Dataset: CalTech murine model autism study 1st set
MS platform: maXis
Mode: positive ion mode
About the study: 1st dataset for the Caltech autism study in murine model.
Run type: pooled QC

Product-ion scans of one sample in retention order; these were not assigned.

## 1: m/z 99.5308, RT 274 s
87.003, 100.0
90.948, 97.3
88.022, 83.8
96.009, 81.1

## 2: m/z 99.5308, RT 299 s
87.004, 100.0
99.527, 41.3
90.526, 29.4
79.017, 19.0

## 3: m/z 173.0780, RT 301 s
173.079, 100.0
131.932, 40.6
149.939, 24.9
150.015, 14.8
155.080, 12.5
131.148, 11.1
155.973, 9.5
164.064, 8.9
133.945, 7.2
148.971, 6.6
89.939, 5.9
150.890, 5.9
153.958, 5.9
130.052, 5.2
159.007, 5.2

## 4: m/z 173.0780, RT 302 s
173.078, 100.0
149.940, 12.2
122.025, 9.5
131.952, 8.2
150.011, 8.0
149.867, 6.5
112.927, 5.7
76.927, 5.2
167.949, 4.7

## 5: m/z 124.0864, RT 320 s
124.086, 100.0
114.995, 11.3

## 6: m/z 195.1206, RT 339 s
195.122, 100.0
89.058, 55.6
176.097, 54.2
135.035, 43.1
100.991, 36.1
97.991, 34.7
177.002, 29.2
136.048, 23.6
116.001, 22.2
168.024, 20.8
154.948, 19.5
193.011, 18.1

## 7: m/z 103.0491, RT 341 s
88.022, 100.0
97.028, 61.6
88.000, 8.9
91.030, 5.0
79.017, 4.4
100.034, 4.2
78.989, 3.8
75.949, 2.8

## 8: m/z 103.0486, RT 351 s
88.023, 100.0
97.028, 86.8
79.018, 53.4
103.048, 21.0
80.020, 7.0

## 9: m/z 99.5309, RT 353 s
81.519, 100.0
88.019, 87.5
97.012, 87.5
87.503, 43.8

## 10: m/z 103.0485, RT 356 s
88.023, 100.0
97.027, 96.4
79.018, 24.8
100.030, 12.3
84.958, 11.0
97.004, 6.8

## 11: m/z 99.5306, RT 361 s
96.009, 100.0
87.010, 59.7
97.025, 49.2
82.983, 47.8

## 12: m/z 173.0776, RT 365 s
173.077, 100.0
149.939, 31.0
150.021, 13.4
112.957, 8.0
155.067, 7.7
132.000, 7.0
168.947, 3.8

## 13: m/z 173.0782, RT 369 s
173.077, 100.0
150.012, 16.7
149.940, 12.1
140.032, 10.1
84.088, 8.9
147.000, 7.0
130.059, 5.8

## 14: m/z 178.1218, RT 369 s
178.124, 100.0
90.931, 10.5
149.013, 10.1
101.950, 8.4
99.986, 8.0
119.047, 7.0

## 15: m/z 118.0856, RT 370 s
118.086, 100.0
100.047, 12.9

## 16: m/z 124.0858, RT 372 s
124.084, 100.0
99.032, 10.7
81.017, 9.6
83.057, 5.1

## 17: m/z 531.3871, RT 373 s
531.389, 100.0
471.138, 11.4
90.065, 8.3
374.946, 8.3
466.969, 8.3
511.023, 7.9
492.198, 7.4
408.659, 6.9
262.806, 6.7
411.997, 6.7
465.014, 6.7
162.072, 6.2
188.919, 6.2
449.185, 6.2
488.971, 6.2
165.930, 5.7
207.974, 5.7
330.955, 5.5
339.211, 5.5
408.874, 5.5
168.031, 5.0
334.844, 5.0
140.001, 4.8
325.216, 4.8
393.235, 4.8
270.980, 4.5
356.959, 4.5
458.091, 4.5
465.879, 4.5
339.898, 4.3
385.170, 4.3
390.992, 4.3
285.932, 4.0
386.747, 4.0
410.746, 4.0
427.155, 4.0

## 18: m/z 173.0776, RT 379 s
173.078, 100.0
149.939, 15.1
168.040, 11.0
158.963, 10.0
162.028, 5.7
131.066, 5.3

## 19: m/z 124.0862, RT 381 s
124.087, 100.0
107.061, 5.2

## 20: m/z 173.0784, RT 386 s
173.077, 100.0
131.033, 15.5
149.937, 13.0
131.932, 10.8
141.025, 8.6
165.964, 5.3

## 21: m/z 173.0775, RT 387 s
173.078, 100.0
150.015, 14.7
126.969, 11.3
143.996, 6.7
158.989, 6.5
159.028, 6.3
153.955, 6.1
151.964, 5.9
149.940, 5.5
167.956, 5.1
154.966, 4.8
169.947, 4.8
122.062, 3.6
170.955, 3.0

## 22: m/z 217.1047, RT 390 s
217.104, 100.0
159.010, 10.6
149.012, 7.0
131.002, 6.8
181.031, 6.8
153.934, 5.7
193.968, 5.4
125.030, 5.1
118.057, 4.9

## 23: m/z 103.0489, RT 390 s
88.022, 100.0
97.027, 53.9
79.017, 34.0
82.898, 6.6
100.030, 4.3
98.900, 3.2

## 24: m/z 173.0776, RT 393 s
173.079, 100.0
167.950, 25.2
151.943, 20.3
149.943, 16.9
140.033, 12.0
131.928, 11.3
150.013, 9.8
91.902, 6.0
126.953, 5.6

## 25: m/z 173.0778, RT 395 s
173.077, 100.0
149.940, 27.1
131.926, 20.8
170.060, 20.4
155.149, 19.9
150.012, 12.2
153.017, 12.2
150.903, 11.3
129.025, 10.4
132.892, 10.4
166.948, 10.0
167.945, 8.6

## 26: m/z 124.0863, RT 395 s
124.085, 100.0
98.981, 5.2

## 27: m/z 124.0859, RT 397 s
124.087, 100.0
124.031, 12.3
123.047, 10.7
123.089, 8.8

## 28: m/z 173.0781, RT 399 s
173.078, 100.0
131.926, 12.8
150.934, 10.2
149.945, 8.2
140.019, 6.6
115.959, 5.8
140.034, 5.5
125.958, 5.3
130.931, 5.3
151.939, 4.0
110.106, 3.5
113.940, 3.1
167.954, 3.1

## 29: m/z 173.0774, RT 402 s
173.079, 100.0
149.940, 13.8
130.059, 12.2
108.964, 9.6
113.112, 8.9
132.065, 8.9
153.952, 8.1
158.083, 8.1
88.010, 6.8
155.971, 6.5
141.050, 6.0
169.951, 5.2
167.958, 4.4

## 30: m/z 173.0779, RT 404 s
173.077, 100.0
167.950, 11.1
85.064, 10.8
125.961, 9.5
131.034, 9.5
130.058, 9.1
140.999, 7.2
131.929, 6.2
149.943, 4.2

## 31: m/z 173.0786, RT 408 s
173.078, 100.0
149.941, 19.0
131.025, 16.2
130.061, 13.4
146.994, 10.5
166.997, 10.1
167.946, 9.3
143.996, 8.5
108.956, 7.3
166.952, 5.7
117.104, 4.9

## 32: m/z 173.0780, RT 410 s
173.077, 100.0
140.036, 10.4
149.942, 9.8
125.966, 9.5
143.973, 8.9
154.965, 8.6
160.169, 4.2

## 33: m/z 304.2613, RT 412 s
304.257, 100.0
139.984, 13.0
158.900, 13.0
274.862, 12.6
202.016, 11.7
247.006, 11.7
240.004, 10.8
282.010, 10.3
299.000, 9.9
141.001, 9.4
184.946, 9.4
262.129, 9.4
111.119, 9.0
302.193, 5.4

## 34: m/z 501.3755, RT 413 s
501.377, 100.0
304.193, 6.2
217.070, 5.7
458.159, 5.0
256.969, 4.8
461.039, 4.8
80.939, 4.5
258.909, 4.5
220.935, 4.0
282.277, 4.0
293.768, 4.0
368.838, 4.0
367.223, 3.8
397.164, 3.8
333.096, 3.6
340.978, 3.6
384.877, 3.6
440.021, 3.6
418.680, 3.5
438.895, 3.3
464.981, 3.3
493.175, 3.3
456.816, 3.1
231.880, 2.9
304.908, 2.9
460.858, 2.9
368.894, 2.8
367.184, 2.6
442.156, 2.6
350.819, 2.4
386.781, 2.4
438.813, 2.4

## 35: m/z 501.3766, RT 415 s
501.375, 100.0
90.976, 14.0
483.309, 11.8
248.786, 9.7
190.039, 9.2
198.009, 8.4
472.008, 7.9
458.332, 7.6
241.913, 6.6
291.960, 6.6
377.967, 6.6
333.216, 6.3
206.933, 6.1
471.358, 6.1
151.971, 5.5
239.131, 5.5
315.894, 5.5
193.055, 5.3
299.062, 5.3
437.982, 5.3
450.775, 5.3
226.956, 5.0
238.006, 5.0
443.038, 5.0
493.986, 5.0
386.091, 4.7
336.982, 4.2
371.913, 4.2
374.897, 4.2
440.851, 3.7
298.883, 3.2
499.077, 2.9

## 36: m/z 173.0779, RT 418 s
173.077, 100.0
150.012, 19.6
134.978, 10.9
126.033, 10.6
154.975, 9.9
131.896, 9.6
149.946, 9.3
153.951, 7.7
130.063, 7.4
130.083, 7.0
150.904, 7.0
149.910, 6.4
151.940, 5.8
159.964, 5.8

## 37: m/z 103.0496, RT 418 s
88.023, 100.0
97.028, 56.1
79.018, 47.7
103.047, 8.9
90.867, 8.6
100.032, 7.6

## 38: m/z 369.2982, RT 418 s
369.296, 100.0
290.939, 17.7
254.965, 14.5
80.950, 13.6
111.118, 13.6
219.036, 13.1
302.764, 13.1
298.977, 11.8
302.049, 11.8
133.085, 11.3
264.987, 10.9
296.070, 10.9
310.857, 10.9
344.979, 10.4
109.031, 8.6
367.165, 8.6
240.968, 8.1
284.892, 8.1
193.046, 7.2
280.227, 7.2
151.005, 6.8
248.913, 6.3
161.987, 5.9
279.201, 5.9
293.132, 5.4
184.983, 5.0
201.075, 5.0

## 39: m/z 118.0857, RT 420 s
118.084, 100.0
98.950, 5.5

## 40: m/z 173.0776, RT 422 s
173.079, 100.0
149.942, 20.6
158.056, 9.9
130.062, 9.5
143.995, 9.2
110.909, 6.9
95.084, 5.3
